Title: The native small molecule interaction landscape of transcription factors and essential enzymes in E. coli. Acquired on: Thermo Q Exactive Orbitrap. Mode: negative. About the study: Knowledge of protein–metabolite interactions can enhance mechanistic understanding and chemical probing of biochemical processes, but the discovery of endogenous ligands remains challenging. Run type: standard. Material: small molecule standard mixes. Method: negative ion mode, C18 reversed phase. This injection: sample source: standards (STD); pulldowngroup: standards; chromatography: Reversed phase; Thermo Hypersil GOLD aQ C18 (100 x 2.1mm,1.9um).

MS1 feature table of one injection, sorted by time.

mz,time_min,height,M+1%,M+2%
846.796,9.75,6.7e4,-,-
551.852,9.75,6.0e4,-,-
770.794,9.76,6.5e4,-,-
435.296,9.76,6.4e4,-,-
217.107,9.76,6.1e4,-,-
229.107,9.76,6.0e4,-,-
431.192,9.76,5.4e4,-,-
439.866,9.76,5.4e4,-,-
437.866,9.78,5.3e4,-,-
519.281,9.78,4.9e4,-,-
482.304,9.80,5.6e4,-,-
498.847,9.81,5.8e4,-,-
490.873,9.83,7.3e4,-,-
289.129,9.83,6.1e4,-,-
259.013,9.84,5.4e4,-,-
778.593,9.86,7.3e4,-,-
315.180,9.86,6.7e4,-,-
736.772,9.88,7.1e4,-,-
242.103,9.88,5.0e4,-,-
835.767,9.89,7.4e4,-,-
